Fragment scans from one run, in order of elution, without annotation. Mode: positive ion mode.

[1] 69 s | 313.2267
mass=116.990, height=339 / mass=123.152, height=469 / mass=131.059, height=716 / mass=135.178, height=347 / mass=146.999, height=397 / mass=159.053, height=360 / mass=215.053, height=359 / mass=223.140, height=537 / mass=239.056, height=505 / mass=253.031, height=784 / mass=255.021, height=455 / mass=267.116, height=394 / mass=268.023, height=497 / mass=270.883, height=579 / mass=277.172, height=615 / mass=294.104, height=642 / mass=295.137, height=925 / mass=296.012, height=999

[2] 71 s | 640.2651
mass=196.102, height=947 / mass=199.178, height=331 / mass=214.102, height=789 / mass=310.101, height=626 / mass=315.116, height=305 / mass=400.772, height=290 / mass=527.245, height=996 / mass=576.741, height=382 / mass=592.459, height=300 / mass=593.782, height=303 / mass=595.209, height=316 / mass=607.866, height=348 / mass=609.805, height=414 / mass=611.400, height=415 / mass=621.316, height=383 / mass=629.644, height=305 / mass=630.430, height=446 / mass=640.272, height=999

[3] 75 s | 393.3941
mass=149.000, height=157 / mass=181.103, height=93 / mass=182.928, height=97 / mass=211.083, height=95 / mass=251.055, height=155 / mass=267.094, height=284 / mass=268.139, height=999 / mass=269.127, height=352 / mass=281.197, height=170 / mass=309.201, height=164 / mass=319.147, height=114 / mass=331.147, height=116 / mass=335.061, height=123 / mass=366.120, height=118 / mass=372.904, height=93 / mass=374.237, height=196 / mass=375.065, height=107 / mass=376.180, height=170

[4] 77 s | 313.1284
mass=109.071, height=500 / mass=158.022, height=393 / mass=172.203, height=402 / mass=174.936, height=506 / mass=191.053, height=313 / mass=195.103, height=269 / mass=248.866, height=329 / mass=250.960, height=322 / mass=254.059, height=343 / mass=267.116, height=706 / mass=268.178, height=720 / mass=289.838, height=404 / mass=290.995, height=556 / mass=292.931, height=581 / mass=293.091, height=413 / mass=295.135, height=760 / mass=296.083, height=999 / mass=297.220, height=340

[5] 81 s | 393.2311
mass=149.003, height=229 / mass=169.002, height=117 / mass=173.201, height=194 / mass=183.218, height=118 / mass=199.107, height=128 / mass=251.141, height=254 / mass=252.156, height=194 / mass=261.109, height=105 / mass=265.148, height=166 / mass=267.023, height=252 / mass=268.156, height=999 / mass=269.177, height=592 / mass=335.130, height=375 / mass=374.276, height=125 / mass=375.145, height=193 / mass=375.401, height=127 / mass=376.174, height=210 / mass=377.294, height=147

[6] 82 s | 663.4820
mass=255.084, height=46 / mass=307.931, height=47 / mass=334.051, height=45 / mass=490.335, height=58 / mass=495.261, height=354 / mass=496.339, height=111 / mass=551.272, height=816 / mass=552.311, height=197 / mass=561.740, height=46 / mass=585.875, height=51 / mass=604.106, height=46 / mass=607.278, height=999 / mass=607.525, height=132 / mass=608.296, height=344 / mass=608.491, height=87 / mass=609.709, height=78 / mass=629.897, height=57 / mass=638.584, height=45

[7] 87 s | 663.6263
mass=495.292, height=180 / mass=496.164, height=112 / mass=549.834, height=54 / mass=551.210, height=768 / mass=551.561, height=125 / mass=552.227, height=241 / mass=552.443, height=51 / mass=575.835, height=49 / mass=604.837, height=60 / mass=607.284, height=999 / mass=607.552, height=65 / mass=608.254, height=303 / mass=617.784, height=94 / mass=627.849, height=51 / mass=645.991, height=79 / mass=646.972, height=58 / mass=647.437, height=49 / mass=648.711, height=44

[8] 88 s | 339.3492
mass=111.098, height=444 / mass=125.122, height=397 / mass=135.134, height=525 / mass=149.070, height=384 / mass=163.140, height=481 / mass=191.084, height=664 / mass=199.084, height=353 / mass=227.053, height=390 / mass=244.153, height=455 / mass=247.209, height=456 / mass=254.024, height=401 / mass=278.083, height=384 / mass=303.133, height=824 / mass=303.373, height=442 / mass=312.110, height=416 / mass=314.305, height=543 / mass=321.181, height=999 / mass=321.873, height=835

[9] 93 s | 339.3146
mass=132.053, height=400 / mass=199.897, height=275 / mass=206.241, height=260 / mass=224.991, height=276 / mass=247.124, height=388 / mass=249.772, height=281 / mass=251.866, height=318 / mass=265.203, height=375 / mass=278.841, height=335 / mass=295.151, height=299 / mass=297.053, height=322 / mass=303.218, height=387 / mass=310.741, height=305 / mass=314.869, height=265 / mass=319.947, height=342 / mass=321.097, height=999 / mass=322.048, height=661 / mass=322.368, height=425

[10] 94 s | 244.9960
mass=120.113, height=270 / mass=143.928, height=437 / mass=147.115, height=162 / mass=170.900, height=343 / mass=172.897, height=172 / mass=185.098, height=261 / mass=186.001, height=378 / mass=189.100, height=257 / mass=199.240, height=434 / mass=201.112, height=590 / mass=209.162, height=624 / mass=215.224, height=622 / mass=217.036, height=999 / mass=220.184, height=185 / mass=225.109, height=961 / mass=227.102, height=549 / mass=228.865, height=204 / mass=241.053, height=193

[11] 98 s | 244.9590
mass=102.053, height=233 / mass=120.157, height=425 / mass=144.084, height=91 / mass=147.083, height=136 / mass=176.022, height=87 / mass=186.934, height=239 / mass=200.970, height=449 / mass=201.173, height=250 / mass=207.928, height=336 / mass=209.079, height=299 / mass=214.973, height=379 / mass=215.221, height=345 / mass=217.100, height=389 / mass=225.046, height=999 / mass=226.067, height=329 / mass=227.080, height=347 / mass=228.929, height=88 / mass=229.272, height=225

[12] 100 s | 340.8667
mass=108.960, height=258 / mass=111.083, height=291 / mass=121.115, height=349 / mass=151.184, height=224 / mass=223.124, height=210 / mass=239.022, height=172 / mass=247.029, height=257 / mass=265.233, height=402 / mass=266.240, height=260 / mass=276.927, height=183 / mass=281.184, height=386 / mass=293.053, height=230 / mass=293.989, height=266 / mass=313.254, height=540 / mass=320.816, height=296 / mass=321.209, height=619 / mass=322.139, height=999 / mass=323.238, height=191

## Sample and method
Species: Fungi
Instrument: amaZon X
Preparation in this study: Crude extracts of fungal strains in pure culture analysed by UPLC-ESI-MS/MS on an amaZon X ion trap.
Method: UPLC-ESI-MS/MS, amaZon X
Material: crude extract of pure fungal culture
Setting: root endosphere isolate
Project: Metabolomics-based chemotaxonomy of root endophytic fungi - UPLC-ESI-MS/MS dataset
